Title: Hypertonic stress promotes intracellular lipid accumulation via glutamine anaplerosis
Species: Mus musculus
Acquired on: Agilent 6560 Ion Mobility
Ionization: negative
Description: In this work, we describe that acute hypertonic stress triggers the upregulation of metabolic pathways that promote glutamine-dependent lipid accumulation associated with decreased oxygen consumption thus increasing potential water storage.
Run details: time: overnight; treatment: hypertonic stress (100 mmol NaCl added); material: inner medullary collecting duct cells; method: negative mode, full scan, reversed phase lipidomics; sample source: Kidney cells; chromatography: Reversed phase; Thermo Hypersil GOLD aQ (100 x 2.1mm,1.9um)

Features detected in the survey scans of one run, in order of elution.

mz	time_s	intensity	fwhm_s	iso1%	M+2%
421.0125	692	1.1e4	62	-	-
673.0370	692	1.0e4	65	-	-
725.0404	692	9.7e3	66	-	-
503.0191	692	9.7e3	64	-	-
1554.0740	692	8.6e3	7	98	-
1504.0570	693	1.8e4	19	107	55
715.5105	693	1.1e4	19	-	-
244.9997	693	8.6e3	21	-	-
661.4632	693	8.5e3	4	-	-
1613.0620	694	2.3e4	10	96	55
694.4305	694	1.8e4	10	46	-
415.0133	694	1.2e4	63	-	-
411.0131	694	9.7e3	40	-	-
607.0308	694	9.6e3	66	-	-
613.0286	694	9.5e3	66	-	-
787.0461	694	8.5e3	66	-	-
1563.0495	694	8.2e3	15	84	-
869.0521	694	8.0e3	66	-	-
664.4187	695	2.5e4	10	41	-
577.0268	695	1.1e4	65	-	-
561.0257	695	1.0e4	64	-	-
597.0284	695	1.0e4	54	-	-
853.5671	695	1.0e4	10	-	-
627.0311	695	9.8e3	65	-	-
767.0448	695	9.6e3	64	-	-
425.0126	695	9.1e3	39	-	-
681.0355	695	9.0e3	68	-	-
693.4695	695	8.6e3	4	-	-
823.0484	695	8.5e3	66	-	-
907.0565	695	8.0e3	61	-	-
951.5202	696	2.2e4	10	59	-
471.0160	696	1.0e4	63	-	-
801.0472	696	9.8e3	26	-	-
283.0024	696	9.7e3	27	-	-
737.0424	696	9.3e3	66	-	-
819.0483	696	9.1e3	64	-	-
837.0498	696	8.4e3	62	-	-
339.3265	697	2.8e4	7	-	-
505.0183	697	1.2e4	59	-	-
391.0069	697	1.1e4	65	-	-
513.0206	697	1.1e4	65	-	-
369.0066	697	1.1e4	28	-	-
715.0405	697	1.0e4	66	-	-
625.0318	697	9.9e3	65	-	-
690.4344	697	9.9e3	8	-	-
567.0252	697	9.8e3	64	-	-
679.5805	697	9.4e3	8	-	-
333.0080	697	9.3e3	33	-	-
771.0452	697	9.3e3	65	-	-
759.0425	697	8.9e3	65	-	-
849.0519	697	8.1e3	65	-	-
307.0030	698	1.2e4	62	-	-
357.0042	698	1.2e4	63	-	-
687.0373	698	1.1e4	66	-	-
397.0115	698	1.0e4	47	-	-
477.0199	698	1.0e4	65	-	-
593.0292	698	9.7e3	61	-	-
695.0358	698	9.5e3	58	-	-
407.0110	698	9.3e3	47	-	-
705.0389	698	9.1e3	66	-	-
649.0329	698	9.1e3	64	-	-
327.0056	698	8.6e3	26	-	-
821.0484	698	8.5e3	65	-	-
833.0501	698	8.4e3	66	-	-
869.5582	698	8.1e3	10	-	-
224.9985	698	8.1e3	41	-	-
769.5021	699	2.9e4	8	-	-
848.5497	699	2.3e4	21	-	-
583.0277	699	1.0e4	63	-	-
511.0214	699	9.7e3	63	-	-
691.0376	699	9.4e3	65	-	-
623.0322	699	9.3e3	64	-	-
363.0080	700	1.2e4	64	-	-
361.0086	700	1.0e4	48	-	-
641.0338	700	9.7e3	64	-	-
393.0099	700	9.4e3	47	-	-
729.0407	700	9.3e3	65	-	-
679.0366	700	9.1e3	65	-	-
295.0026	700	8.9e3	24	-	-
797.0478	700	8.7e3	66	-	-
842.5175	701	2.8e4	11	-	-
726.5300	701	1.8e4	9	54	-
621.5777	701	1.5e4	37	-	-
481.0165	701	1.1e4	64	-	-
557.0253	701	1.1e4	66	-	-
714.5060	702	2.3e4	28	-	-
242.9890	702	1.0e4	24	-	-
385.0099	702	9.6e3	65	-	-
761.0438	702	9.6e3	65	-	-
719.0397	702	9.4e3	66	-	-
900.5762	702	9.3e3	6	-	-
573.0281	702	9.0e3	51	-	-
879.0542	702	8.2e3	69	-	-
619.5662	703	2.2e4	25	43	-
836.5375	703	1.3e4	34	-	-
1449.0218	703	1.2e4	7	87	-
816.5008	703	8.5e3	6	-	-
608.5684	703	8.4e3	31	-	-
885.0555	703	8.3e3	39	-	-
867.0530	703	8.3e3	63	-	-
883.0551	703	7.9e3	53	-	-
1492.0148	704	2.4e4	8	93	45
623.5616	704	1.9e4	45	-	-
621.0322	704	9.3e3	64	-	-
1530.0736	704	8.5e3	17	-	-
861.0528	704	8.4e3	54	-	-
551.5310	705	1.4e4	43	-	-
309.0003	705	1.3e4	50	-	-
547.0241	705	1.1e4	65	-	-
525.0234	705	9.7e3	64	-	-
769.0447	705	9.5e3	64	-	-
699.0383	705	9.3e3	65	-	-
789.0455	705	8.8e3	47	-	-
793.0467	705	8.5e3	66	-	-
893.5536	706	2.1e4	11	63	-
1501.0496	706	1.4e4	15	79	-
367.0071	706	1.1e4	63	-	-
629.0317	706	1.0e4	65	-	-
755.0426	706	1.0e4	66	-	-
531.0203	706	1.0e4	65	-	-
853.6762	706	1.0e4	5	-	-
711.0394	706	9.9e3	64	-	-
467.0158	706	9.5e3	31	-	-
521.0227	706	8.8e3	65	-	-
857.0522	706	8.7e3	62	-	-
603.0304	706	8.4e3	65	-	-
881.0546	706	7.9e3	67	-	-
792.5318	707	2.1e4	17	48	-
445.0158	707	1.1e4	46	-	-
563.0242	707	1.1e4	65	-	-
449.0149	707	1.0e4	49	-	-
377.0099	707	1.0e4	32	-	-
491.0193	707	9.9e3	64	-	-
806.5336	707	9.7e3	14	-	-
639.0344	707	9.5e3	59	-	-
717.0410	707	9.0e3	66	-	-
807.0472	707	8.9e3	65	-	-
835.0498	707	8.7e3	66	-	-
873.0528	707	8.2e3	59	-	-
435.0133	708	1.2e4	62	-	-
280.9988	708	1.2e4	39	-	-
497.0203	708	1.1e4	63	-	-
413.0121	708	1.1e4	57	-	-
301.0027	708	1.0e4	22	-	-
677.0346	708	1.0e4	66	-	-
387.0132	708	9.5e3	49	-	-
605.0302	708	9.4e3	50	-	-
298.9991	708	9.4e3	10	-	-
489.0181	708	9.4e3	64	-	-
439.0132	708	9.3e3	28	-	-
254.9875	708	9.2e3	35	-	-
571.0279	708	9.1e3	64	-	-
305.0034	708	9.1e3	20	-	-
777.0437	708	8.9e3	59	-	-
783.0454	708	8.5e3	64	-	-
303.0019	708	8.4e3	16	-	-
343.0064	708	8.2e3	27	-	-
255.0047	708	8.2e3	16	-	-
229.1438	708	8.0e3	15	-	-
770.5131	709	2.8e4	11	-	-
710.4766	709	1.6e4	8	-	-
868.5413	709	1.5e4	41	-	-
867.5392	709	1.2e4	38	-	-
643.0338	709	1.1e4	65	-	-
284.9999	709	1.0e4	64	-	-
247.0003	709	1.0e4	49	-	-
395.0100	709	1.0e4	61	-	-
371.0098	709	1.0e4	62	-	-
637.0330	709	1.0e4	64	-	-
537.0232	709	1.0e4	65	-	-
381.0078	709	1.0e4	39	-	-
541.0261	709	9.7e3	64	-	-
321.0068	709	9.6e3	34	-	-
723.0404	709	9.6e3	67	-	-
675.0362	709	9.6e3	66	-	-
549.0226	709	9.5e3	66	-	-
231.0036	709	9.4e3	16	-	-
805.0468	709	9.4e3	66	-	-
403.0122	709	9.3e3	63	-	-
697.0389	709	9.2e3	65	-	-
753.0441	709	9.0e3	62	-	-
553.0249	709	8.9e3	62	-	-
669.0353	709	8.9e3	66	-	-
765.0443	709	8.9e3	66	-	-
941.0596	709	8.0e3	57	-	-
817.5254	710	1.5e4	12	-	-
373.0098	710	1.3e4	63	-	-
433.0128	710	1.2e4	64	-	-
379.0082	710	1.1e4	50	-	-
565.0254	710	1.0e4	51	-	-
581.0253	710	9.7e3	66	-	-
683.0363	710	9.7e3	66	-	-
274.9989	710	9.4e3	35	-	-
741.0415	710	9.3e3	47	-	-
743.0424	710	9.2e3	50	-	-
441.0132	710	9.0e3	40	-	-
459.0174	710	9.0e3	65	-	-
333.0097	710	8.9e3	19	-	-
865.0532	710	8.7e3	64	-	-
851.0522	710	8.4e3	37	-	-
257.0032	710	8.4e3	28	-	-
763.0449	710	8.3e3	43	-	-
815.0493	710	8.1e3	67	-	-
809.5271	711	2.0e4	19	-	-
313.0777	711	1.9e4	7	-	-
239.0588	711	1.6e4	7	-	-
286.9992	711	1.2e4	45	-	-
369.0022	711	1.2e4	10	-	-
323.0078	711	1.1e4	37	-	-
401.0113	711	1.1e4	4	-	-
735.0419	711	1.1e4	65	-	-
519.0224	711	1.0e4	64	-	-
529.0236	711	1.0e4	65	-	-
443.0151	711	1.0e4	62	-	-
375.0058	711	1.0e4	63	-	-
315.0058	711	9.7e3	36	-	-
298.9939	711	9.7e3	7	-	-
347.0060	711	9.5e3	33	-	-
757.0439	711	9.3e3	65	-	-
631.0304	711	9.1e3	64	-	-
747.0423	711	9.1e3	31	-	-
733.0421	711	9.1e3	66	-	-
535.0225	711	9.0e3	65	-	-
667.0349	711	8.7e3	66	-	-
617.0311	711	8.6e3	63	-	-
853.0513	711	8.3e3	58	-	-
283.0019	711	8.1e3	14	-	-
795.0463	711	8.1e3	63	-	-
165.0396	712	1.5e4	7	-	-
555.0247	712	9.6e3	64	-	-
645.0312	712	9.6e3	65	-	-
635.0338	712	9.5e3	64	-	-
475.0190	712	9.5e3	63	-	-
289.0071	712	9.5e3	48	-	-
749.0411	712	9.4e3	32	-	-
501.0209	712	9.3e3	64	-	-
673.5277	712	9.2e3	5	-	-
829.0509	712	9.1e3	36	-	-
485.0177	712	9.0e3	54	-	-
337.0066	712	8.9e3	14	-	-
781.0457	712	8.8e3	65	-	-
809.0476	712	8.1e3	61	-	-
838.5626	713	2.8e4	14	53	-
579.0274	713	1.1e4	42	-	-
463.0167	713	1.1e4	65	-	-
359.0034	713	1.1e4	41	-	-
585.0275	713	1.0e4	64	-	-
811.0484	713	8.7e3	66	-	-
785.0466	713	8.6e3	63	-	-
839.0497	713	8.5e3	66	-	-
877.0553	713	8.3e3	40	-	-
901.0556	713	8.2e3	59	-	-
919.0572	713	8.0e3	61	-	-
839.5058	714	1.7e4	9	51	-
724.4950	714	1.1e4	5	-	-
657.0348	714	9.9e3	66	-	-
665.0356	714	9.6e3	67	-	-
663.0326	714	9.4e3	66	-	-
803.0468	714	9.2e3	62	-	-
707.0386	714	9.1e3	67	-	-
855.0511	714	9.0e3	66	-	-
693.0380	714	8.9e3	36	-	-
847.0513	714	8.4e3	65	-	-
899.0564	714	8.0e3	52	-	-
740.5235	715	1.1e4	21	-	-
401.0073	715	9.9e3	9	-	-
499.0182	715	9.9e3	63	-	-
815.5082	715	8.6e3	14	-	-
1601.0861	716	1.0e4	5	94	-
483.0180	716	9.8e3	28	-	-
825.0494	716	8.4e3	47	-	-
1577.0807	717	1.5e4	7	83	-
644.4659	717	1.3e4	8	-	-
1584.1056	717	8.6e3	5	96	-
369.0066	717	8.6e3	11	-	-
896.5509	717	2.9e4	7	83	-
918.5470	717	2.2e4	9	57	-
563.5399	717	2.2e4	11	41	-
1634.1173	717	2.1e4	7	91	48
1603.0943	717	1.8e4	21	81	74
822.5293	717	1.1e4	6	-	-
1553.0801	717	8.6e3	15	91	-
1657.1210	717	8.5e3	4	159	-
651.5890	718	9.9e3	26	-	-
411.0109	718	8.4e3	8	-	-
768.6228	719	8.4e3	6	-	-
473.3993	719	8.4e3	4	-	-
731.0417	719	8.3e3	67	-	-
700.4934	720	1.8e4	21	50	-
401.0096	720	8.0e3	25	-	-
696.4966	721	3.0e4	8	51	-
1568.0795	721	1.1e4	6	93	-
944.5622	721	9.8e3	8	-	-
1594.0950	721	9.4e3	5	92	-
841.5213	722	2.6e4	20	-	-
508.4759	722	1.5e4	9	-	-
637.5748	722	1.5e4	38	-	-
830.5001	722	1.4e4	5	61	-
898.5548	722	1.1e4	12	-	-
579.0255	722	9.5e3	24	-	-
831.0505	722	8.9e3	65	-	-
845.0507	722	8.1e3	60	-	-
895.5685	723	3.0e4	9	66	-
1537.0600	723	1.0e4	12	108	-
381.0118	723	7.9e3	6	-	-
1549.0810	724	1.3e4	19	65	-
1529.0793	724	1.3e4	22	-	-
768.5403	724	1.2e4	5	-	-
937.5452	724	1.1e4	7	-	-
646.4808	724	8.2e3	9	-	-
773.0442	724	8.1e3	24	-	-
1570.1005	725	9.6e3	11	106	-
451.0121	725	8.1e3	16	-	-
1611.1047	726	2.4e4	7	88	50
1504.0686	726	2.2e4	9	85	-
534.4888	726	2.0e4	8	50	-
1627.1002	726	1.2e4	15	87	-
1575.0881	726	9.3e3	15	-	-
780.5727	726	8.9e3	7	-	-
1530.0785	727	2.7e4	9	77	-
1276.0426	727	1.5e4	4	81	-
1514.0758	727	1.0e4	7	-	-
1476.0478	727	8.2e3	6	87	105
1481.0886	728	3.0e4	6	-	-
1541.0975	728	2.1e4	9	82	-
1495.0653	728	1.1e4	13	-	-
1651.1006	728	1.0e4	6	-	-
1539.0813	728	8.6e3	12	-	-
425.0130	728	7.9e3	13	-	-
902.5900	729	1.3e4	17	67	-
1430.0810	729	9.3e3	6	89	-
545.0192	729	8.1e3	7	-	-
848.5703	730	1.7e4	11	-	-
670.4813	730	1.5e4	24	50	-
1488.0647	730	1.4e4	8	140	-
551.5026	730	8.5e3	5	-	-
795.5243	731	1.0e4	6	-	-
663.5925	731	9.5e3	38	-	-
806.5878	731	8.9e3	6	-	-
1507.0943	731	8.6e3	14	-	-
1601.0859	732	2.9e4	11	91	-
677.6071	732	1.7e4	30	43	-
672.4958	732	1.0e4	16	-	-
411.0097	732	8.7e3	13	-	-
789.0466	732	8.3e3	11	-	-
381.0056	732	8.2e3	10	-	-
351.0045	732	8.0e3	16	-	-
669.0303	732	7.9e3	14	-	-
822.5634	733	3.0e4	14	-	-
565.5528	733	1.0e4	12	-	-
429.0130	733	8.4e3	9	-	-
308.9999	733	8.0e3	8	-	-
413.0118	733	8.0e3	11	-	-
561.0299	733	7.9e3	14	-	-
236.9975	733	7.9e3	10	-	-
906.6143	734	1.8e4	7	56	-
593.5500	734	1.8e4	10	43	-
593.4087	734	1.2e4	62	-	-
1625.0959	734	8.3e3	4	-	-
721.6348	734	8.3e3	7	-	-
651.0310	734	7.9e3	17	-	-
1641.0930	735	3.0e4	6	94	-
1555.0941	735	1.1e4	23	92	-
1581.1062	735	1.1e4	6	118	71
341.0041	735	8.8e3	16	-	-
1565.0671	736	2.4e4	6	94	-
1667.1083	736	2.0e4	7	101	64
1543.1073	736	1.3e4	17	64	-
635.5485	736	1.1e4	7	-	-
796.5393	736	9.0e3	9	-	-
896.5612	736	8.4e3	7	-	-
1635.1371	737	2.4e4	5	63	27
920.5629	737	1.6e4	8	54	-
673.4861	737	1.1e4	10	-	-
1466.0767	737	8.5e3	18	-	-
1660.1428	737	8.1e3	4	98	-
705.5158	738	2.1e4	7	46	-
691.5107	738	1.5e4	7	-	-
1382.8150	738	1.1e4	7	80	-
1520.0792	739	1.2e4	7	110	-
1611.1342	740	1.7e4	15	55	-
1445.0494	740	1.2e4	6	-	-
806.4955	740	9.2e3	6	-	-
1546.0901	740	9.2e3	8	-	-
662.4757	741	1.4e4	6	-	-
768.5261	741	1.4e4	20	-	-
731.5305	741	1.3e4	9	-	-
784.5892	741	9.7e3	4	-	-
849.5645	742	1.8e4	14	-	-
1547.0940	742	1.6e4	9	-	-
857.5549	742	9.1e3	14	-	-
737.5364	743	1.3e4	13	-	-
1625.0670	744	1.0e4	7	103	-
1693.1233	744	9.1e3	14	105	60
1391.0573	745	2.0e4	7	93	42
1614.1302	745	8.0e3	9	90	65
722.6165	746	2.3e4	9	54	-
1651.0791	746	2.1e4	7	95	64
1575.0596	746	1.1e4	4	91	-
1522.0767	747	2.9e4	20	91	-
